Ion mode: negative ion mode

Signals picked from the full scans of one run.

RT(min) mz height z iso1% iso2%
3.35 320.069 5.1e4 - - -
3.35 174.013 4.9e4 - - -
3.35 202.036 4.8e4 - - -
3.37 425.058 3.1e5 1 20 -
3.37 406.069 2.3e5 - - -
3.37 321.064 1.7e5 1 11 -
3.37 269.031 1.5e5 1 15 -
3.37 348.063 9.0e4 - - -
3.37 451.057 5.1e4 - - -
3.38 228.052 2.4e5 1 10 -
3.38 375.039 4.2e4 - - -
3.40 189.005 1.2e5 - - -
3.40 154.015 6.4e4 - - -
3.43 75.009 5.0e5 - - -
3.43 212.057 1.9e5 - - -
3.43 385.064 1.4e5 1 15 -
3.43 111.056 8.8e4 - - -
3.43 220.047 8.5e4 - - -
3.43 316.068 6.5e4 - - -
3.43 135.057 6.5e4 - - -
3.43 145.009 6.3e4 - - -
3.43 229.036 5.2e4 - - -
3.43 145.061 4.2e4 - - -
3.45 334.083 6.0e4 - - -
3.45 266.999 5.8e4 - - -
3.45 258.062 1.3e5 1 14 -
3.45 392.053 7.1e4 - - -
3.45 436.092 6.6e4 - - -
3.45 116.007 6.3e4 - - -
3.48 87.009 2.9e5 - - -
3.48 275.041 1.2e5 - - -
3.48 129.015 5.2e4 - - -
3.48 129.024 4.2e4 - - -
3.48 396.105 4.1e4 - - -
3.53 404.089 8.2e4 - - -
3.53 203.003 6.1e4 - - -
3.55 129.025 4.7e4 - - -
3.55 372.972 4.1e4 - - -
3.58 145.020 4.3e4 - - -
3.58 137.036 4.1e4 - - -
3.60 133.014 3.9e5 - - -
3.60 347.027 3.7e5 1 13 -
3.60 268.047 1.9e5 1 12 -
3.60 185.010 7.1e4 - - -
3.60 507.118 5.5e4 - - -
3.63 153.067 7.8e4 - - -
3.63 152.036 6.1e4 - - -
3.63 145.009 5.0e4 - - -
3.68 85.030 5.9e5 - - -
3.68 155.072 5.5e4 - - -
3.70 83.014 2.8e5 - - -
3.70 491.084 9.0e4 1 22 -
3.75 469.115 1.5e5 - - -
3.75 164.029 4.3e4 - - -
3.78 473.073 8.9e4 - - -
3.78 210.983 4.8e4 - - -
3.80 351.058 9.7e4 - - -
3.80 85.030 6.2e5 - - -
3.80 245.031 2.8e5 - - -
3.80 975.216 6.7e4 - - -
3.80 683.115 4.5e4 - - -
3.82 459.057 1.3e5 1 16 -
3.83 961.201 2.3e5 - - -
3.83 123.057 9.8e4 - - -
3.83 901.177 7.6e4 - - -
3.83 977.173 5.1e4 - - -
3.85 857.178 6.7e4 - - -
3.85 199.025 5.2e4 - - -
3.85 915.192 4.6e4 - - -
3.88 155.083 5.1e4 - - -
3.90 337.042 4.7e4 - - -
3.90 495.097 4.6e4 - - -
3.90 555.066 4.2e4 - - -
3.90 147.030 3.1e5 - - -
3.90 856.176 1.9e5 - - -
3.90 294.994 1.2e5 - - -
3.90 943.191 1.1e5 - - -
3.90 224.044 5.0e4 - - -
3.90 447.058 4.9e4 - - -
3.93 468.117 4.3e5 - - -
3.93 467.121 2.2e5 - - -
3.93 163.015 7.8e4 - - -
3.93 195.042 7.2e4 - - -
3.93 206.031 5.1e4 - - -
3.95 854.176 2.5e5 - - -
3.95 869.189 1.7e5 - - -
3.95 891.243 9.5e4 - - -
3.95 795.150 8.7e4 - - -
3.95 962.204 8.7e4 - - -
3.95 997.271 7.4e4 1 49 -
3.95 134.048 7.4e4 - - -
3.95 225.052 5.9e4 - - -
3.95 192.067 5.1e4 - - -
3.95 871.146 5.0e4 - - -
3.98 855.173 5.4e5 - - -
3.98 837.163 1.4e5 - - -
3.98 134.061 1.3e5 - - -
3.98 960.205 1.3e5 - - -
3.98 272.042 1.0e5 - - -
3.98 868.191 9.2e4 - - -
3.98 469.067 8.3e4 - - -
3.98 836.166 7.0e4 - - -
3.98 747.149 5.9e4 - - -
3.98 572.080 5.9e4 - - -
4.00 363.051 5.0e4 - - -
4.00 141.067 2.1e5 - - -
4.00 890.245 5.1e4 - - -
4.00 870.191 5.1e4 - - -
4.03 748.149 5.2e5 - - -
4.03 74.991 1.3e5 - - -
4.03 573.077 1.1e5 - - -
4.03 103.007 8.4e4 - - -
4.03 956.247 6.6e4 - - -
4.03 942.194 5.9e4 - - -
4.03 102.976 5.8e4 - - -
4.03 217.017 5.5e4 - - -
4.05 142.999 3.5e5 - - -
4.05 219.015 3.4e5 1 8 -
4.05 405.049 2.9e5 - - -
4.05 335.044 2.0e5 1 10 -
4.05 157.015 1.2e5 - - -
4.05 105.008 9.9e4 - - -
4.05 115.040 9.5e4 - - -
4.05 266.067 9.5e4 - - -
4.05 477.102 6.6e4 - - -
4.05 504.105 6.2e4 - - -
4.05 185.082 5.2e4 - - -
4.05 393.033 5.1e4 - - -
4.05 334.047 5.0e4 - - -
4.05 469.372 4.4e4 - - -
4.05 392.074 4.3e4 - - -
4.07 505.101 2.1e5 1 21 -
4.07 469.130 4.6e4 - - -
4.08 179.055 2.1e5 - - -
4.08 713.125 1.3e5 1 31 -
4.08 607.095 1.2e5 1 29 -
4.08 103.032 8.1e4 - - -
4.08 153.991 6.9e4 - - -
4.08 113.025 5.8e4 - - -
4.08 215.057 4.8e4 - - -
4.10 365.080 2.7e5 1 14 -
4.10 309.047 7.1e4 - - -
4.10 224.057 5.8e4 - - -
4.12 349.059 4.3e5 - - -
4.12 390.073 8.5e4 - - -
4.12 376.070 8.4e4 - - -
4.12 469.074 5.1e4 - - -
4.13 655.138 6.1e4 - - -
4.15 435.060 2.2e5 1 14 -
4.15 177.041 2.1e5 - - -
4.15 215.068 2.0e5 - - -
4.15 409.028 7.2e4 - - -
4.15 468.092 6.0e4 - - -
4.15 406.054 5.8e4 - - -
4.17 363.099 4.6e4 - - -
4.18 203.037 8.2e4 - - -
4.18 117.053 7.7e4 - - -
4.20 406.069 4.9e5 - - -
4.20 467.086 3.8e5 - - -
4.20 335.080 3.6e5 - - -
4.20 313.038 3.4e5 - - -
4.20 376.058 2.0e5 - - -
4.20 172.958 1.9e5 - - -
4.20 348.063 1.3e5 - - -
4.20 334.084 1.2e5 - - -
4.20 312.042 9.5e4 - - -
4.20 466.089 8.6e4 - - -
4.20 404.053 7.6e4 - - -
4.20 319.049 7.0e4 - - -
4.20 449.075 6.7e4 - - -
4.20 350.063 6.7e4 - - -
4.20 221.022 6.0e4 - - -
4.20 699.129 5.9e4 - - -
4.20 434.063 5.3e4 - - -
4.20 243.081 4.7e4 - - -
4.20 308.063 4.5e4 - - -
4.23 553.086 3.2e5 1 29 -
4.23 117.015 1.3e5 - - -
4.23 439.092 9.6e4 - - -
4.23 374.042 7.3e4 - - -
4.23 260.035 6.1e4 - - -
4.23 887.565 6.0e4 - - -
4.25 575.070 4.8e4 - - -
4.25 112.999 5.1e4 - - -
4.28 117.016 1.6e5 - - -
4.28 115.071 8.5e4 - - -
4.28 112.986 7.9e4 - - -
4.28 519.069 6.6e4 - - -
4.30 433.025 1.4e5 - - -
4.30 552.089 8.4e4 - - -
4.30 393.085 8.3e4 - - -
4.30 329.013 7.5e4 - - -
4.30 361.040 7.1e4 - - -
4.30 516.069 5.7e4 - - -
4.30 709.074 5.1e4 - - -
4.30 145.051 4.7e4 - - -
4.30 118.005 4.6e4 - - -
4.30 275.058 4.5e4 - - -
4.30 96.009 4.4e4 - - -
4.33 218.104 3.8e5 - - -
4.33 375.039 2.7e5 1 23 -
4.33 288.045 1.2e5 1 21 -
4.33 89.022 1.1e5 - - -
4.33 413.047 7.7e4 - - -
4.33 849.612 7.5e4 - - -
4.33 221.042 7.1e4 - - -
4.33 89.021 7.0e4 - - -
4.33 151.004 6.9e4 - - -
4.33 511.084 5.0e4 - - -
4.35 885.558 2.8e5 1 55 -
4.35 419.029 2.6e5 - - -
4.35 74.001 1.9e5 - - -
4.35 432.119 1.3e5 - - -
4.35 116.985 1.1e5 - - -
4.35 871.596 7.5e4 - - -
4.35 844.577 6.8e4 - - -
4.35 681.098 6.7e4 - - -
4.35 169.099 6.7e4 - - -
4.35 677.048 5.8e4 - - -
4.35 185.082 4.2e4 - - -
4.35 654.306 4.1e4 - - -
4.37 477.053 3.1e5 - - -
4.38 87.009 3.1e5 - - -
4.38 243.052 1.9e5 1 17 -
4.38 162.013 1.9e5 - - -
4.38 117.016 1.8e5 - - -
4.38 517.065 1.7e5 - - -
4.38 438.079 1.3e5 1 22 -
4.38 210.987 1.3e5 - - -
4.38 117.024 1.3e5 - - -
4.38 110.976 1.1e5 - - -
4.38 152.981 1.0e5 - - -
4.38 390.021 9.9e4 1 35 -
4.38 723.521 6.0e4 - - -
4.38 473.075 5.8e4 - - -
4.38 188.996 5.6e4 - - -
4.38 154.088 5.4e4 - - -
4.38 158.994 5.0e4 - - -
4.38 220.946 4.9e4 - - -
4.38 382.035 4.6e4 - - -
4.38 137.025 4.2e4 - - -
4.38 353.050 4.1e4 - - -
4.39 418.032 6.1e4 - - -
4.40 223.035 2.6e5 - - -
4.40 303.054 9.1e4 - - -
4.40 221.042 7.6e4 - - -
4.40 172.026 5.2e4 - - -
4.42 510.083 1.5e5 - - -
4.42 306.089 1.3e5 - - -
4.42 396.052 1.1e5 - - -
4.42 176.029 1.0e5 - - -
4.42 169.015 8.5e4 - - -
4.42 478.056 8.1e4 - - -
4.42 145.010 7.5e4 - - -
4.42 335.063 7.0e4 - - -
4.42 843.566 6.3e4 - - -
4.42 175.042 6.1e4 - - -
4.42 325.185 6.1e4 - - -
4.42 83.025 4.8e4 - - -
4.42 141.067 4.5e4 - - -
4.42 100.004 4.4e4 - - -
4.44 389.018 5.8e5 - - -
4.44 379.070 5.5e5 - - -
4.44 388.022 1.5e5 - - -
4.44 466.054 1.4e5 - - -
4.44 565.088 9.8e4 - - -
4.45 91.029 1.8e5 - - -
4.45 334.019 7.3e4 - - -
4.45 261.043 6.8e4 - - -
4.45 152.036 6.3e4 - - -
4.45 822.583 6.1e4 - - -
4.45 364.059 5.3e4 - - -
4.45 621.077 5.0e4 - - -
4.47 788.552 2.4e5 - - -
4.47 243.013 2.1e5 - - -
4.47 89.002 1.4e5 - - -
4.47 117.024 1.3e5 - - -
4.47 221.020 1.3e5 - - -
4.47 72.017 1.2e5 - - -
4.47 751.554 8.2e4 - - -
4.47 793.549 7.7e4 - - -
4.47 819.563 6.6e4 - - -
4.47 157.087 6.1e4 - - -
4.47 883.541 5.7e4 - - -
4.47 639.107 5.4e4 - - -
4.47 139.002 4.2e4 - - -
4.50 87.009 5.5e5 - - -
4.50 137.036 6.8e4 - - -
4.50 157.051 6.2e4 - - -
4.50 764.569 6.1e4 - - -
4.50 716.528 5.3e4 - - -
4.52 150.049 3.4e5 - - -
4.52 173.096 2.6e5 - - -
4.52 119.024 2.0e5 - - -
4.52 89.047 1.4e5 - - -
4.52 221.041 8.3e4 - - -
4.52 151.050 8.1e4 - - -
4.52 748.535 7.7e4 - - -
4.52 254.031 5.7e4 - - -
4.52 241.218 5.6e4 - - -
4.52 147.046 5.2e4 - - -
4.52 837.126 4.4e4 - - -
4.52 550.093 4.4e4 - - -
4.52 206.031 4.4e4 - - -
4.52 311.169 4.2e4 - - -
4.54 451.022 6.9e4 - - -
4.55 307.085 5.2e5 1 14 -
4.55 381.032 2.6e5 - - -
4.55 72.993 2.6e5 - - -
4.55 436.079 1.9e5 - - -
4.55 378.074 1.9e5 - - -
4.55 117.024 1.3e5 - - -
4.55 423.048 1.2e5 - - -
4.55 170.092 1.1e5 - - -
4.55 599.093 9.5e4 - - -
4.55 221.042 9.2e4 - - -
4.55 205.160 8.8e4 - - -
4.55 227.020 8.2e4 - - -
4.55 380.073 7.9e4 - - -
4.55 221.117 7.9e4 - - -
4.55 462.070 6.0e4 - - -
4.55 418.081 5.6e4 - - -
4.55 407.029 5.6e4 - - -
4.55 288.976 5.6e4 - - -
4.55 350.063 4.8e4 - - -
4.55 535.075 4.6e4 - - -
4.55 451.308 4.1e4 - - -
4.57 549.090 1.1e5 - - -
4.57 89.027 1.2e5 - - -
4.57 116.987 1.1e5 - - -
4.57 156.076 7.8e4 - - -
4.57 130.993 6.0e4 - - -
4.57 713.125 5.6e4 - - -
4.57 425.075 5.5e4 - - -
4.60 392.053 2.1e5 - - -
4.60 365.054 1.7e5 - - -
4.60 420.060 1.4e5 - - -
4.60 182.991 1.3e5 - - -
4.60 481.025 1.2e5 - - -
4.60 437.040 1.1e5 - - -
4.60 487.054 1.0e5 - - -
4.60 330.028 7.9e4 - - -
4.60 436.092 7.4e4 - - -
4.60 869.581 7.3e4 - - -
4.60 980.614 7.1e4 - - -
4.60 436.055 7.0e4 - - -
4.60 374.246 6.8e4 - - -
4.60 221.117 6.5e4 - - -
4.60 480.081 6.1e4 - - -
4.60 247.027 5.3e4 - - -
4.60 519.081 4.4e4 - - -
4.62 565.124 7.2e4 1 22 -
4.62 412.088 4.9e4 - - -
4.62 842.564 1.1e5 1 50 -
4.62 764.529 8.8e4 - - -
4.62 179.057 6.7e4 - - -
4.62 88.041 5.7e4 - - -
4.62 220.942 5.5e4 - - -
4.65 473.037 9.7e4 - - -
4.65 789.554 9.2e4 - - -
4.65 221.042 8.3e4 - - -
4.65 250.057 6.5e4 - - -
4.65 215.068 6.1e4 - - -
4.65 154.088 5.6e4 - - -
4.65 102.028 5.3e4 - - -
4.65 253.218 4.8e4 - - -
4.65 145.051 4.8e4 - - -
4.65 125.036 4.7e4 - - -
4.65 467.054 4.7e4 - - -
4.67 408.096 1.5e5 - - -
4.67 407.101 5.3e4 - - -
4.67 795.149 9.2e4 - - -
4.67 137.941 7.7e4 - - -
4.67 143.072 6.1e4 - - -
4.70 253.020 7.9e4 - - -
4.72 305.069 1.2e5 - - -
4.74 654.106 5.4e4 1 31 -
4.75 115.004 5.8e5 - - -
4.75 259.066 2.4e5 - - -
4.75 129.024 5.2e4 - - -
4.75 307.113 4.2e4 - - -
4.77 192.049 1.7e5 - - -
4.77 242.177 1.5e5 - - -
4.77 89.028 1.1e5 - - -
4.77 88.988 9.1e4 - - -
4.77 202.012 7.9e4 - - -
4.77 188.021 6.2e4 - - -
4.77 123.902 6.2e4 - - -
4.77 119.035 4.8e4 - - -
4.77 325.005 4.5e4 - - -
4.77 351.057 4.5e4 - - -
4.80 346.060 2.4e5 1 13 -
4.80 345.064 1.9e5 - - -
4.80 333.092 1.6e5 1 22 -
4.80 425.058 1.1e5 1 10 -
4.80 481.101 9.0e4 - - -
4.80 900.180 4.7e4 - - -
4.80 316.068 4.7e4 - - -
4.80 422.084 4.5e4 - - -
4.80 83.025 4.3e4 - - -
